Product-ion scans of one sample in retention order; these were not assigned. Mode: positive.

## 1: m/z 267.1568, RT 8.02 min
peak_list = {239.048: 54, 251.157: 113, 265.157: 161, 267.156: 1000}

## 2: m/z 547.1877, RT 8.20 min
peak_list = {233.042: 34, 233.086: 135, 337.043: 34, 337.103: 1000, 337.181: 49, 338.033: 48, 338.110: 116, 338.232: 52, 339.103: 37, 340.123: 34, 489.299: 31, 545.179: 42}

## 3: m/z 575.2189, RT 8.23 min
peak_list = {100.096: 61, 233.068: 51, 233.083: 52, 233.931: 39, 261.112: 298, 284.255: 72, 336.194: 116, 337.041: 97, 337.101: 752, 337.812: 39, 338.066: 34, 338.124: 72, 365.070: 157, 365.132: 1000, 366.141: 117, 367.103: 46, 367.134: 51, 409.162: 46, 422.097: 58, 487.180: 50, 491.043: 37, 506.373: 57, 515.049: 50, 533.010: 69}

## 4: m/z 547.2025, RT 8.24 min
peak_list = {107.962: 38, 149.056: 50, 223.001: 44, 233.076: 187, 252.860: 65, 261.121: 52, 305.141: 54, 336.957: 52, 337.030: 30, 337.103: 1000, 338.027: 58, 338.090: 136, 339.093: 39, 351.180: 49, 503.297: 40, 531.400: 41, 545.312: 54, 545.473: 37}

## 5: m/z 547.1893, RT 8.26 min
peak_list = {80.946: 39, 172.033: 39, 233.062: 132, 233.086: 128, 234.079: 34, 249.002: 36, 262.119: 44, 331.291: 32, 337.104: 1000, 338.107: 206, 392.842: 30, 545.346: 38}

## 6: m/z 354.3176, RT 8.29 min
peak_list = {113.083: 54, 131.089: 187, 182.897: 36, 222.055: 131, 239.100: 155, 240.067: 113, 249.218: 137, 258.237: 129, 266.964: 91, 271.202: 123, 284.828: 60, 295.125: 72, 295.302: 91, 313.106: 78, 313.294: 368, 331.248: 64, 331.300: 1000, 332.260: 115, 332.314: 231, 333.065: 36, 333.157: 32, 333.301: 93, 334.928: 78, 336.306: 113, 349.331: 141}

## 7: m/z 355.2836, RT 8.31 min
peak_list = {93.037: 111, 95.020: 36, 98.052: 157, 140.905: 49, 169.049: 136, 197.027: 188, 217.080: 123, 223.060: 177, 229.212: 123, 247.097: 31, 253.280: 85, 254.025: 67, 295.292: 82, 297.690: 46, 331.276: 339, 331.308: 170, 332.299: 67, 349.308: 121, 355.278: 1000}

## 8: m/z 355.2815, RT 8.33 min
peak_list = {76.975: 132, 99.056: 70, 131.084: 62, 177.864: 73, 184.080: 47, 240.932: 49, 275.237: 55, 299.181: 47, 329.228: 79, 331.263: 75, 331.293: 151, 332.294: 47, 353.106: 84, 353.294: 84, 355.282: 1000}

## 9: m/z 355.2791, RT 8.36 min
peak_list = {117.066: 68, 121.066: 37, 164.896: 68, 199.086: 58, 207.067: 52, 222.052: 67, 297.026: 52, 310.188: 42, 313.284: 29, 313.308: 49, 331.304: 127, 338.328: 43, 353.182: 53, 355.281: 1000}

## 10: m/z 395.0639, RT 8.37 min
peak_list = {130.994: 35, 149.057: 79, 261.095: 110, 337.059: 97, 337.103: 1000, 338.019: 87, 338.094: 124, 377.341: 116}

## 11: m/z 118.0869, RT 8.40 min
peak_list = {118.085: 1000}

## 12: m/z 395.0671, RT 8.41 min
peak_list = {133.118: 47, 159.126: 224, 195.115: 92, 255.222: 116, 299.171: 69, 337.099: 1000, 338.085: 148, 338.112: 229, 338.331: 106, 359.260: 106, 377.314: 145, 379.826: 47, 393.234: 119, 393.287: 172, 393.307: 245}

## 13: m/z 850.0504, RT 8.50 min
peak_list = {162.991: 151, 175.136: 266, 229.916: 185, 243.945: 166, 258.967: 182, 266.060: 151, 306.175: 147, 319.927: 210, 329.031: 188, 337.100: 448, 359.946: 163, 365.125: 219, 366.154: 223, 371.114: 147, 393.054: 176, 407.311: 157, 432.940: 210, 469.788: 201, 501.294: 132, 563.365: 179, 607.787: 144, 655.812: 163, 660.494: 172, 675.996: 169, 679.923: 147, 807.923: 429, 808.001: 1000, 809.010: 144}

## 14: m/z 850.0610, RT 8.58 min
peak_list = {117.093: 158, 127.144: 191, 285.154: 144, 289.945: 195, 313.178: 168, 313.201: 161, 329.981: 141, 334.219: 168, 337.113: 527, 338.104: 292, 339.915: 335, 365.130: 299, 366.142: 191, 411.972: 248, 432.936: 174, 470.666: 141, 500.989: 164, 567.309: 164, 574.002: 198, 655.966: 269, 665.343: 154, 676.000: 161, 736.853: 134, 807.879: 309, 808.003: 1000, 809.018: 171, 833.422: 168, 846.636: 148}

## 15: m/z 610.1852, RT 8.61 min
peak_list = {221.090: 115, 225.041: 150, 239.092: 304, 240.096: 198, 243.094: 86, 250.967: 96, 267.002: 87, 267.159: 106, 268.987: 115, 270.986: 105, 281.046: 98, 284.970: 106, 285.016: 182, 299.063: 445, 300.073: 93, 303.009: 81, 337.108: 111, 344.988: 86, 345.967: 100, 355.073: 1000, 356.065: 417, 357.080: 134, 371.097: 136, 373.085: 177, 374.085: 87, 400.953: 90, 419.009: 106, 610.183: 719}

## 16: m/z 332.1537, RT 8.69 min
peak_list = {89.064: 153, 105.038: 176, 148.979: 233, 149.055: 1000, 150.033: 104, 150.060: 136, 151.066: 124, 166.103: 84, 168.077: 47, 171.969: 102, 233.120: 89, 249.121: 92, 295.204: 151, 315.110: 126, 315.201: 144}

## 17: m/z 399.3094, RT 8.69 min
peak_list = {162.993: 138, 163.077: 200, 203.042: 87, 203.075: 25, 204.926: 69, 208.220: 154, 242.878: 114, 299.155: 82, 302.794: 89, 330.171: 40, 337.112: 111, 337.745: 25, 338.110: 65, 382.395: 120, 397.284: 129, 399.308: 1000}

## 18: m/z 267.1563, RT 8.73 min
peak_list = {264.997: 93, 267.153: 1000}

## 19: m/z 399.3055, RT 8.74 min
peak_list = {101.097: 1000, 116.855: 265, 208.143: 735, 231.042: 441, 242.270: 265, 252.884: 632, 262.223: 573, 294.105: 912, 337.116: 647, 338.087: 265, 397.235: 206, 397.306: 809}

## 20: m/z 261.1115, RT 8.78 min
peak_list = {168.855: 22, 204.078: 68, 259.150: 21, 261.108: 1000}

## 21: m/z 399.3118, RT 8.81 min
peak_list = {156.996: 606, 233.080: 149, 337.090: 1000, 383.322: 564, 395.476: 298, 397.191: 287, 397.234: 458}

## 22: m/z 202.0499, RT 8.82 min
peak_list = {100.040: 226, 182.962: 41, 202.046: 1000}

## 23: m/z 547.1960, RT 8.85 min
peak_list = {129.032: 34, 155.164: 47, 180.984: 95, 190.894: 93, 233.014: 72, 233.082: 131, 234.083: 64, 296.729: 36, 306.108: 76, 337.103: 1000, 338.100: 532, 339.112: 40, 365.116: 74, 545.393: 64}

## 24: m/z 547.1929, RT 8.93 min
peak_list = {191.025: 99, 201.796: 129, 233.056: 75, 234.058: 121, 261.084: 126, 263.153: 107, 305.109: 105, 305.153: 113, 323.156: 145, 337.096: 1000, 338.035: 107, 338.105: 204, 338.683: 59, 340.138: 64, 365.138: 158, 508.944: 91, 545.367: 239}

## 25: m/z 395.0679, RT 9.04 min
peak_list = {153.128: 123, 195.162: 54, 196.124: 135, 213.157: 117, 296.231: 111, 323.261: 75, 335.130: 114, 336.933: 57, 337.011: 90, 337.108: 1000, 338.104: 217, 393.071: 57, 393.205: 63}

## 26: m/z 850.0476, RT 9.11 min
peak_list = {117.094: 183, 155.978: 181, 175.989: 149, 177.148: 158, 217.177: 192, 279.208: 143, 283.264: 178, 288.279: 138, 289.005: 146, 319.914: 126, 337.111: 258, 338.114: 178, 340.900: 126, 353.327: 126, 365.138: 330, 411.244: 284, 413.364: 175, 523.947: 160, 543.927: 138, 543.976: 132, 547.306: 146, 657.034: 155, 675.995: 224, 694.022: 149, 737.480: 192, 807.912: 232, 808.010: 1000, 850.044: 224}

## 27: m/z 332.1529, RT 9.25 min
peak_list = {89.053: 174, 149.058: 1000, 150.054: 206, 284.819: 106, 315.128: 111, 330.130: 111, 330.201: 113}

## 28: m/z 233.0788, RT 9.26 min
peak_list = {109.058: 66, 115.964: 50, 164.923: 54, 220.125: 14, 233.076: 1000}

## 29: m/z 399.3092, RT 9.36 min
peak_list = {165.093: 76, 233.077: 161, 261.119: 121, 337.068: 171, 337.105: 397, 338.102: 78, 345.020: 39, 374.215: 69, 374.228: 85, 375.834: 74, 380.320: 87, 399.307: 1000}

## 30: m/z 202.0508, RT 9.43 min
peak_list = {141.941: 136, 167.138: 122, 178.969: 176, 202.049: 1000}

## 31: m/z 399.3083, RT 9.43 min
peak_list = {148.974: 59, 163.074: 322, 299.164: 115, 337.106: 418, 338.061: 148, 359.055: 132, 397.250: 158, 397.293: 138, 399.310: 1000}

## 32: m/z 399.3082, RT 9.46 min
peak_list = {130.157: 140, 174.999: 131, 233.076: 158, 240.964: 179, 337.108: 260, 338.101: 107, 341.197: 104, 379.307: 128, 397.293: 104, 397.371: 233, 399.312: 1000}

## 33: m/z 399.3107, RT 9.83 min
peak_list = {173.987: 190, 231.040: 190, 281.127: 78, 337.017: 140, 337.113: 302, 339.118: 116, 362.161: 159, 363.258: 186, 383.302: 81, 399.307: 1000}

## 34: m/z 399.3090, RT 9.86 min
peak_list = {188.909: 121, 230.080: 128, 337.078: 114, 337.116: 133, 338.113: 116, 357.944: 124, 381.337: 81, 397.306: 78, 399.308: 1000}

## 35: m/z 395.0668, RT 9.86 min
peak_list = {133.102: 382, 155.052: 194, 178.171: 80, 225.125: 135, 241.194: 83, 247.092: 201, 261.244: 184, 263.853: 160, 284.238: 135, 312.224: 205, 337.016: 236, 337.065: 573, 337.106: 1000, 337.183: 66, 338.097: 52, 339.083: 118, 377.265: 170, 393.227: 104}

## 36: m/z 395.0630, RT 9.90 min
peak_list = {226.928: 164, 270.991: 122, 297.266: 152, 337.102: 1000, 378.324: 80, 392.932: 89, 393.360: 51}

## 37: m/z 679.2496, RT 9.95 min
peak_list = {168.930: 43, 288.923: 48, 337.105: 558, 338.108: 154, 365.061: 94, 365.133: 1000, 366.137: 220, 567.310: 32}

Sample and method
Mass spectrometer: maXis
Study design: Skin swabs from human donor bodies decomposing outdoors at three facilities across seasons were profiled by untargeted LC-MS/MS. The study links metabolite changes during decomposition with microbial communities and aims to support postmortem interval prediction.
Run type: blank
Method: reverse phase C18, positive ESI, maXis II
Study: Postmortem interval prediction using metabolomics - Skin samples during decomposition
